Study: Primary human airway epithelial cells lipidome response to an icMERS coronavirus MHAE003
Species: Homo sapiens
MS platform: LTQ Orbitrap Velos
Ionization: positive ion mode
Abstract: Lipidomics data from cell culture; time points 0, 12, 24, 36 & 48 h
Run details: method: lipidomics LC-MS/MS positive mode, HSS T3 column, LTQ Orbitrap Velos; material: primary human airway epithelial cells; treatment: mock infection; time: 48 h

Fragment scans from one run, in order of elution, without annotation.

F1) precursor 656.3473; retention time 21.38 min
  199.1314	9
  215.2430	5
  298.2627	3
  463.3823	18
  479.4771	4
  544.7354	3
  587.6417	5
  593.6230	3
  596.1862	3
  597.3452	3
  598.6100	4
  599.4968	2
  600.5287	7
  605.6409	6
  607.5520	3
  610.7707	3
  611.5993	15
  621.7624	2
  624.6716	3
  638.8365	15
  639.5650	100
  640.4846	2

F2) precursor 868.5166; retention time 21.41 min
  202.1287	5
  216.1621	35
  298.2297	24
  324.2884	11
  371.3066	100
  397.3051	3
  416.3722	5
  453.3933	39
  499.4358	37
  538.4590	3
  571.4434	15
  581.5350	30
  614.4366	4
  654.5689	71
  680.6056	2
  683.9402	3
  693.6213	3
  699.5665	8
  736.7004	16
  821.7311	30
  850.7075	4
  851.8185	2

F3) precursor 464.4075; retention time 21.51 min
  156.1382	1
  197.1509	2
  309.2760	10
  335.2925	1
  352.2818	19
  464.4069	100

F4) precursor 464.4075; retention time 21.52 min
  156.1956	2
  197.1834	6
  223.2125	2
  225.2802	1
  256.2743	1
  352.3785	100
  353.1399	4
  401.4324	1
  404.4849	2
  405.4659	2
  407.6832	2
  419.3916	2
  421.4551	1
  429.4508	3
  445.5201	7
  446.4903	19
  447.3856	9

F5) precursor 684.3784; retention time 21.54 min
  133.1015	2
  179.0619	4
  181.0260	4
  189.1635	2
  197.0726	5
  235.1248	6
  253.1352	4
  271.1466	2
  283.1092	2
  313.1201	5
  331.1308	2
  359.0284	2
  369.1827	58
  377.0912	7
  387.1932	4
  433.1539	17
  527.1959	6
  555.2643	6
  583.2583	25
  611.3264	81
  621.3110	6
  639.3212	100

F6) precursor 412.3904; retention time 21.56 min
  163.1302	5
  269.2358	6
  288.3320	2
  296.7170	3
  305.3274	2
  307.3108	6
  308.3649	4
  309.3573	5
  314.3924	4
  317.3896	3
  321.4000	6
  322.3208	3
  335.3101	14
  338.2305	4
  339.3893	3
  353.3724	3
  367.4329	23
  368.3568	3
  384.4420	2
  393.6808	6
  394.4539	54
  395.4667	100

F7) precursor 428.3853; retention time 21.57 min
  167.1452	3
  185.1672	5
  267.3264	4
  269.2499	7
  300.3276	3
  306.3445	3
  308.3489	5
  309.3040	6
  319.0834	10
  325.4004	5
  341.3332	4
  350.3921	4
  352.7473	3
  354.3794	5
  355.3891	5
  365.4398	67
  372.3525	9
  382.8347	17
  383.4618	100
  386.4430	5
  410.4529	61
  411.5063	35

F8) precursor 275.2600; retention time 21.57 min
  107.0703	6
  109.1014	4
  111.1168	4
  135.0804	8
  135.1166	4
  149.0596	39
  149.1326	2
  151.0752	2
  153.1270	3
  163.1112	3
  163.1481	2
  177.0910	9
  177.1634	2
  189.1269	3
  191.1066	100
  191.1775	3
  201.1274	2
  205.1220	6
  215.1430	2
  219.1379	5
  257.1899	12
  257.2267	4

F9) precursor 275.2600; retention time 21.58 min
  107.1211	100
  109.1354	2
  149.0666	9
  191.1833	50
  191.8039	6
  203.2045	3
  205.2014	5
  217.2766	3
  257.2960	31
  258.2612	4

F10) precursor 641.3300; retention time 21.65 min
  117.0102	5
  144.1019	6
  181.0259	18
  182.0296	6
  197.0724	5
  313.1201	5
  314.1233	6
  369.1826	34
  370.1856	58
  371.1879	58
  377.0905	5
  379.0966	6
  434.1574	9
  435.1600	11
  528.2008	5
  529.2036	9
  557.2681	11
  584.2612	11
  585.2644	39
  612.3247	7
  613.3325	100
  641.3267	78

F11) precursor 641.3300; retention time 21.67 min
  369.2919	5
  370.3003	6
  371.3012	4
  433.2625	2
  434.2987	2
  435.2957	2
  528.4268	1
  529.4911	1
  583.4988	2
  584.4684	12
  585.4339	15
  611.5068	4
  612.6078	41
  613.5035	100
  614.3804	5
  622.5537	3
  623.4988	6

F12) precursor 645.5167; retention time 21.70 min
  307.3280	4
  396.3816	9
  433.4563	11
  444.5373	7
  446.5449	10
  462.4678	5
  476.3563	7
  490.5542	8
  508.5626	12
  517.6129	4
  532.5867	6
  533.5480	84
  545.6100	4
  582.6069	4
  587.5856	3
  589.6438	6
  600.7232	6
  601.7281	100
  602.5403	4
  615.6537	3
  627.6143	13
  628.6423	8

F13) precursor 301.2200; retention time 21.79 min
  95.0856	1
  123.0804	1
  123.1169	1
  135.0804	3
  135.1166	1
  137.1325	1
  140.1430	1
  149.0597	2
  153.1275	2
  161.1326	1
  179.1430	1
  188.0827	1
  189.0913	1
  201.1273	2
  203.1068	2
  216.1145	4
  217.1223	26
  227.1430	1
  231.1381	1
  245.1538	1
  283.2055	2
  301.2161	100

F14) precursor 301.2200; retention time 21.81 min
  121.1442	3
  123.1672	3
  133.0545	2
  149.1253	9
  151.1772	3
  153.1227	12
  161.1816	11
  171.1482	3
  179.1335	7
  187.2019	2
  188.1491	3
  201.2276	15
  203.1146	8
  217.2026	100
  257.3161	3
  259.3116	8
  263.9698	11
  264.9847	2
  283.3306	53
  284.2787	3
  291.8246	3

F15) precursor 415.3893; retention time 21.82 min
  167.1958	7
  175.1735	4
  209.2219	4
  210.2559	33
  211.1028	4
  226.2755	16
  293.3220	13
  295.3678	4
  303.3506	4
  317.3927	5
  327.2702	5
  337.3866	6
  345.4027	5
  356.3635	6
  357.3615	6
  359.3459	81
  369.4132	9
  370.3691	10
  379.3683	7
  387.4131	6
  397.4572	100
  398.4013	20

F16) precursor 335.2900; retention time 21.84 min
  109.1259	96
  111.1112	37
  121.0794	28
  127.1256	18
  135.1435	42
  137.1204	61
  149.0882	55
  151.1466	61
  163.1852	30
  165.2073	81
  167.1488	19
  179.2103	65
  181.1935	41
  205.2413	41
  219.2494	33
  221.2672	53
  279.3304	72
  300.3237	30
  301.3334	27
  316.6851	44
  318.3324	100

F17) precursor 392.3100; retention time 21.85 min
  149.0147	3
  150.1582	2
  164.2117	3
  192.2333	2
  207.2221	2
  221.2757	10
  222.2516	5
  233.2704	4
  236.2438	4
  238.2345	2
  250.2506	22
  261.2816	6
  262.2614	64
  264.2504	3
  276.3104	4
  280.2283	4
  308.2742	4
  332.3448	2
  337.0866	19
  347.4228	7
  374.4139	100
  375.3627	12

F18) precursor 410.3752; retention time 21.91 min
  191.1699	3
  224.2308	5
  235.2148	7
  251.2538	6
  252.3145	6
  253.2128	8
  279.3370	3
  291.3246	6
  309.1948	26
  310.2872	3
  312.3840	4
  349.6917	7
  352.4221	51
  353.3890	11
  354.3978	8
  365.3749	32
  366.3783	4
  378.4467	4
  391.4762	34
  392.4307	100
  393.3976	25
  395.4750	3

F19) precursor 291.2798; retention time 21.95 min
  123.1308	60
  125.1633	9
  135.1657	56
  138.9916	7
  146.8891	7
  149.1336	35
  151.1818	58
  161.1170	16
  163.1841	38
  175.2142	10
  177.1940	31
  191.2214	17
  203.1724	38
  205.1942	36
  217.2326	59
  219.2397	7
  221.2552	38
  233.2964	37
  235.2472	100
  245.2182	41
  272.1218	11
  274.3171	27

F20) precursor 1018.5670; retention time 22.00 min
  409.3855	12
  493.4438	65
  549.4578	29
  667.5605	11
  776.6232	12
  777.6122	89
  833.6646	85
  872.5995	9
  875.6909	17
  878.6426	11
  897.8569	11
  906.9011	10
  931.9346	11
  957.9133	16
  958.9882	10
  970.3850	15
  972.0688	9
  984.0190	14
  987.0308	12
  994.4778	11
  1000.7119	58
  1001.8312	100

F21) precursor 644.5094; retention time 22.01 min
  307.3329	9
  395.3842	7
  406.4836	6
  432.4794	9
  446.5454	41
  458.4876	6
  462.5061	7
  488.5852	16
  490.5633	32
  507.5453	14
  531.5908	15
  532.5409	100
  533.1778	6
  544.6291	7
  558.6318	7
  571.6559	12
  572.6574	9
  585.6526	9
  600.7196	83
  626.6308	12
  627.5969	9
  629.7201	11

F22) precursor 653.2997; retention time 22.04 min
  367.3697	1
  369.3036	13
  428.4352	2
  468.7498	2
  540.6130	8
  541.5245	7
  564.6639	2
  565.6322	14
  566.6135	5
  568.5831	2
  569.4331	25
  570.3928	2
  579.6040	3
  593.6318	4
  595.6417	4
  597.4450	100
  598.6088	3
  608.7280	1
  621.4903	2
  634.7391	5
  635.5712	33
  636.6232	6

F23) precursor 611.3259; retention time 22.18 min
  121.1011	2
  149.0447	2
  177.1637	12
  181.0259	10
  221.0844	2
  225.1401	2
  239.0946	2
  243.1506	12
  285.0093	3
  299.0618	2
  300.0618	2
  313.1199	4
  331.1304	7
  355.0700	6
  356.0705	8
  369.1824	57
  377.0911	4
  387.1930	4
  433.1538	12
  499.2015	2
  555.2647	15
  611.3262	100

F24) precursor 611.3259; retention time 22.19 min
  243.2705	3
  313.2326	2
  331.2516	8
  355.1965	24
  356.2318	35
  369.3092	100
  370.1369	3
  371.2490	2
  372.3091	3
  377.2097	4
  387.3030	11
  433.2898	43
  526.5651	3
  551.6230	3
  555.4534	80
  556.3585	3
  565.5941	2
  566.7077	2
  578.1581	3
  592.7647	3
  593.5790	10
  594.5840	4

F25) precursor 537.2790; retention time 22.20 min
  167.1622	7
  193.1666	21
  193.8361	4
  207.1989	3
  217.1923	4
  219.2170	3
  223.1633	4
  281.2178	4
  295.2488	44
  295.9099	5
  297.2603	17
  309.2940	6
  311.3255	4
  313.2464	17
  321.2837	15
  399.3415	100
  399.9988	9
  417.3832	15
  504.2151	6
  518.8129	3
  519.5333	19
  520.3425	18

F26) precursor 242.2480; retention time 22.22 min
  137.1513	12
  140.0371	8
  154.9360	5
  157.0678	5
  167.1110	8
  182.1751	100
  183.1050	16
  187.0815	8
  196.2422	14
  197.1852	8
  207.1046	11
  213.8123	6
  226.2022	7

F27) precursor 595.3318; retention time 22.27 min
  309.3829	10
  475.4215	14
  481.4615	10
  493.5701	12
  507.5330	12
  510.5727	38
  511.5649	14
  517.4944	8
  519.6786	10
  521.5969	13
  532.4342	7
  534.7000	16
  535.6110	32
  537.3707	30
  538.5358	7
  539.3183	31
  550.5450	7
  559.4950	7
  562.8564	8
  576.5840	38
  577.5447	100
  578.4895	15

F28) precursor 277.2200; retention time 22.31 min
  111.1464	12
  135.0842	14
  137.1357	10
  149.1809	9
  155.1489	5
  163.2066	5
  175.1960	7
  203.2317	100
  203.8438	17
  205.1748	2
  235.2017	3
  260.1678	6

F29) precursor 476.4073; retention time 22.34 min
  209.2478	4
  235.2873	3
  308.3662	1
  347.4141	2
  364.4456	100
  365.4001	24
  366.1312	3

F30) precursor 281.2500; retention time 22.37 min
  109.1332	4
  111.1374	5
  127.0846	4
  137.1693	10
  151.1563	10
  155.1301	5
  165.1463	11
  169.1543	8
  179.2023	10
  180.2080	4
  183.1945	9
  197.1950	9
  205.2151	3
  207.2217	17
  211.1994	10
  221.1895	5
  223.2776	3
  224.2636	3
  245.2858	23
  246.2711	11
  263.2793	100
  264.2745	41

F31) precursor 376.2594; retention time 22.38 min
  149.0896	5
  209.1798	4
  221.2598	4
  247.3040	7
  250.1963	4
  275.2988	5
  287.0998	4
  293.2886	34
  302.1483	21
  303.2814	6
  313.3756	6
  316.1572	10
  317.3037	7
  319.2448	7
  320.2746	12
  331.3650	11
  334.6530	11
  340.3316	7
  341.3459	5
  357.3778	29
  358.3753	100
  359.4046	29

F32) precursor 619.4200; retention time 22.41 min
  99.0440	5
  109.1008	2
  111.0442	3
  122.0546	6
  123.1169	3
  131.0702	3
  133.0859	21
  155.0701	5
  166.1589	4
  171.1381	12
  173.0801	2
  177.1120	8
  216.1231	7
  227.2006	12
  265.2512	3
  287.1513	1
  298.1997	1
  305.1590	1
  309.2789	100
  367.2589	6
  581.3798	38
  583.3856	9

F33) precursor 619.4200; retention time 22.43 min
  171.1499	2
  227.2303	6
  309.3493	83
  310.2951	6
  337.9638	2
  359.9865	2
  381.7851	2
  425.8502	2
  447.8941	3
  470.0045	2
  491.9445	2
  506.5828	3
  507.5926	4
  559.5533	3
  561.6237	2
  581.5366	89
  582.4548	2
  583.5348	21
  589.2266	3
  601.6428	5
  602.6962	2
  611.1095	100

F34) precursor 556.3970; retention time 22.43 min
  104.1071	100
  125.0000	1
  184.0734	21
  556.3976	40

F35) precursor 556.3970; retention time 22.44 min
  184.1443	22
  283.3542	12
  313.3001	13
  371.3503	29
  444.4258	28
  468.5548	11
  470.5760	18
  479.6949	9
  492.7896	9
  493.5480	33
  497.5793	46
  498.5651	30
  500.4164	19
  510.5223	10
  511.4581	32
  513.5204	24
  520.3824	12
  521.5277	12
  524.5621	11
  537.6387	26
  538.5740	96
  539.5593	100

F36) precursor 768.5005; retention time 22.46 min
  198.1470	9
  202.1839	5
  316.3317	5
  371.3110	31
  399.4034	46
  406.4050	5
  453.4085	100
  454.3226	3
  481.4799	70
  571.4717	53
  599.5552	18
  656.6837	4
  668.8254	3
  693.5826	17
  707.8319	3
  709.6482	4
  721.7047	98
  722.6125	4
  736.7174	9
  750.7754	16
  751.7311	8
  759.9200	3

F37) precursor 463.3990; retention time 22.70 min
  98.0965	1
  117.0699	1
  123.1168	1
  140.1069	2
  197.1509	7
  279.2293	1
  309.2760	16
  335.2915	1
  351.2741	39
  391.3542	2
  405.3338	1
  419.2450	1
  420.2516	1
  448.3769	1
  463.4005	100

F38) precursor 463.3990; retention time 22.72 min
  197.1850	4
  241.1827	1
  309.3787	26
  310.1415	1
  351.3780	100
  351.9853	6
  352.7958	1
  401.4393	1
  403.3629	1
  405.4484	4
  407.3909	2
  418.4301	2
  419.4727	4
  420.4902	2
  427.4546	1
  444.5330	2
  445.4831	12
  446.3561	3
  448.4871	2

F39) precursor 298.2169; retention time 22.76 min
  123.1656	6
  135.8968	3
  146.9275	4
  149.1302	2
  150.1769	2
  151.1292	2
  152.1823	3
  177.2278	5
  193.2437	2
  194.2272	3
  219.2703	7
  220.2783	7
  239.3020	5
  263.3211	8
  280.3510	100

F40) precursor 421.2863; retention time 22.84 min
  95.0857	2
  97.1012	1
  98.9842	1
  109.1012	2
  123.1168	1
  139.0726	2
  140.1431	1
  155.0104	8
  164.1070	8
  200.1069	8
  201.1147	5
  202.1226	20
  220.1696	50
  258.1852	88
  266.2843	100
  267.2877	39
  365.2230	1
  376.2591	2
  404.2584	12
  421.2856	99

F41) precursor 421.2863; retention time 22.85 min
  127.1235	1
  139.1086	2
  155.0917	18
  164.2061	5
  200.1900	4
  201.1630	4
  202.2517	10
  220.2310	51
  220.8489	6
  257.3221	2
  258.3203	100
  299.2488	1
  365.3497	4
  376.4113	7
  389.6742	1
  403.4924	24
  404.4254	15

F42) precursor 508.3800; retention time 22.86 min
  181.1169	5
  240.2934	8
  241.2907	8
  365.2119	4
  368.3505	6
  395.4576	9
  396.4795	100
  406.3659	36
  421.4583	23
  423.5102	5
  424.5025	4
  435.4781	7
  447.5478	6
  448.4796	7
  449.4753	7
  451.7228	4
  452.4756	7
  462.7135	6
  464.5516	6
  489.5856	19
  490.5596	83
  491.5248	64

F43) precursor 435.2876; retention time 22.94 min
  113.0350	5
  123.1436	1
  149.1691	1
  169.1145	100
  271.3421	1
  309.3432	1
  313.3448	3
  322.8250	1
  333.4026	2
  361.4160	2
  375.4074	3
  377.4196	5
  379.3972	11
  399.4448	4
  403.4025	2
  417.4726	39
  418.4211	3

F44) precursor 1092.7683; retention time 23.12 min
  265.2960	1
  335.3907	4
  351.4284	1
  397.4360	3
  441.4563	9
  485.5030	4
  529.4513	2
  573.6923	3
  617.6541	2
  661.6863	2
  749.7545	2
  767.7223	5
  943.9464	1
  987.9983	1
  1032.1011	2
  1075.9403	100
  1076.5907	5

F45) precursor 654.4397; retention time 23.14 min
  196.2104	11
  285.2263	25
  309.3378	7
  341.3241	100
  377.3206	6
  433.3647	12
  434.3206	11
  542.6616	6
  553.4171	51
  569.3597	7
  591.6394	11
  592.7932	6
  594.5556	12
  596.6542	19
  597.5260	8
  598.4559	43
  609.4647	62
  610.2864	6
  618.5538	7
  626.5390	7
  636.5372	43
  637.6575	22

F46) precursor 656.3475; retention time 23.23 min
  467.5105	18
  515.5884	14
  543.6116	25
  544.6625	21
  568.7286	11
  571.5952	14
  579.6863	30
  580.6352	80
  581.6864	16
  593.6179	16
  595.3906	18
  596.6071	18
  598.7573	31
  600.4434	13
  610.7444	32
  611.6483	100
  620.5115	14
  621.6066	15
  622.6611	20
  624.5149	13
  638.5090	86
  639.5094	70

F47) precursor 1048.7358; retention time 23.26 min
  265.2797	1
  310.2762	4
  311.3513	1
  335.4071	4
  351.4219	1
  397.3947	3
  441.4486	6
  485.5409	3
  573.5480	2
  617.6559	2
  661.6901	1
  705.8202	1
  723.7360	4
  943.9462	2
  987.8680	3
  1031.9210	100
  1032.7156	3

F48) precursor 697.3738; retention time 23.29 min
  512.5779	3
  577.8123	3
  584.6678	3
  598.7587	3
  599.6712	19
  609.5505	6
  610.5947	6
  611.9225	3
  637.7604	5
  638.8455	6
  639.5214	100
  640.6226	13
  641.4039	7
  661.6729	3
  664.7597	3
  665.5743	3
  670.5060	17
  676.4337	4
  678.7289	9
  679.6729	24
  680.6221	10
  688.7180	3

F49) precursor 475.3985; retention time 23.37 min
  209.2613	3
  363.3936	100
  364.0723	8
  401.3574	4
  402.4854	1
  403.4820	9
  404.2546	1
  417.4233	2
  419.3579	82
  420.4616	1
  439.4715	1
  457.5096	16
  458.4044	2
  460.5193	23
  461.5623	1
  466.3300	3
  467.0263	1

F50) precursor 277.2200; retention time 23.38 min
  95.1049	2
  109.1420	2
  123.1455	2
  135.1004	7
  149.0701	9
  151.1382	6
  163.2016	20
  165.2164	6
  175.1645	100
  175.8346	15
  177.1997	2
  191.1695	2
  193.2477	3
  217.2597	2
  235.1806	1
  245.2892	1
  260.2579	2

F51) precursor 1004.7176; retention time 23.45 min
  265.2274	1
  273.3075	1
  309.3252	67
  309.9471	4
  335.3564	4
  351.3882	1
  353.3657	10
  397.3885	3
  441.4407	8
  485.4803	3
  529.5283	2
  573.5315	2
  617.5448	2
  661.6528	1
  679.6229	4
  705.6816	1
  723.7294	1
  899.8915	1
  943.8534	4
  987.3545	14
  987.9673	100
  988.6758	4

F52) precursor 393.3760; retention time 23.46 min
  97.1247	3
  111.1443	3
  121.1629	3
  127.1097	4
  135.1356	4
  137.1111	12
  149.1970	8
  151.1980	60
  155.1525	3
  163.1661	7
  177.2213	8
  205.2514	5
  209.2606	5
  237.2703	4
  261.3286	4
  263.3115	3
  271.3185	10
  281.2876	3
  337.3770	11
  365.4318	3
  376.3983	100
  377.1454	4

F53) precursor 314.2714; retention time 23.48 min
  85.1163	2
  95.1121	6
  109.1374	6
  111.1460	3
  113.1487	2
  121.1540	2
  123.1625	3
  124.1672	2
  127.1120	1
  135.0922	2
  137.1581	2
  138.1466	1
  177.2195	1
  193.2376	1
  194.1707	3
  240.2701	2
  260.3200	2
  278.3454	50
  279.3331	4
  283.3222	2
  296.3543	100
  297.2190	5

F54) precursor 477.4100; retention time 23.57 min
  209.2426	5
  364.4434	100
  460.7777	2
  462.5067	4

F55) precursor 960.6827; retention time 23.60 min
  309.3853	62
  310.3646	3
  335.4161	4
  353.4330	9
  441.5023	7
  485.4927	2
  529.4313	2
  573.6229	1
  617.4479	1
  635.6152	3
  855.8981	2
  899.8181	3
  942.2428	2
  943.1133	11
  943.9249	100
  944.8690	2

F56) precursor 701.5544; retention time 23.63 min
  459.4015	11
  545.6416	13
  581.3668	11
  588.4826	20
  589.6185	50
  603.6828	16
  615.6290	10
  616.7026	11
  625.5887	11
  638.6453	13
  641.6192	54
  643.6270	100
  644.6758	15
  653.3324	10
  656.5892	21
  665.6324	30
  669.5325	22
  673.9915	12
  682.8477	12
  683.6470	87
  684.6077	38
  690.8930	10

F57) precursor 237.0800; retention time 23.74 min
  95.0856	1
  97.1012	1
  109.1012	1
  116.9680	52
  121.1012	1
  123.1168	1
  134.9785	7
  135.1168	1
  149.1326	1
  152.9891	2
  195.0361	100
  219.2108	6
  237.0837	12

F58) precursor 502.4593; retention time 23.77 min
  251.2970	7
  252.1978	2
  277.3334	3
  363.4453	100
  364.0676	13
  391.7029	8
  441.4207	1
  457.4441	2
  459.4457	1
  484.6631	2
  485.5753	2

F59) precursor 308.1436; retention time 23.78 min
  123.1474	9
  164.2005	11
  177.2199	16
  192.2283	13
  236.2908	8
  238.2681	8
  243.8644	35
  263.8923	9
  272.2911	25
  290.2995	100
  291.3591	29
  293.3091	14

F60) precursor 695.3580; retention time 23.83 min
  144.1481	12
  254.1167	12
  351.4354	12
  433.5256	17
  459.4616	20
  485.0576	24
  509.5852	26
  547.5314	16
  552.8858	28
  593.6270	32
  594.7512	18
  618.1093	20
  621.7967	15
  632.1546	41
  635.5038	22
  637.6215	15
  639.6570	100
  676.7405	46
  677.7751	93
  678.6052	13
  686.5707	40
  687.2193	31

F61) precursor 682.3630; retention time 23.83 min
  393.0862	4
  525.1810	15
  581.2425	100
  637.3051	52

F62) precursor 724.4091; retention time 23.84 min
  512.9913	16
  606.7374	29
  611.6061	15
  625.1747	18
  625.8847	47
  626.8011	24
  628.8954	15
  637.6273	63
  638.6202	30
  647.8949	18
  661.6943	27
  662.6704	18
  663.7336	16
  674.6868	16
  675.7083	34
  679.7075	15
  689.8490	15
  690.7787	34
  692.8448	23
  705.7216	24
  706.8273	100
  707.8813	48

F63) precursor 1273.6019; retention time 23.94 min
  469.3624	3
  525.3740	15
  581.3942	44
  637.4672	100
  638.3931	3
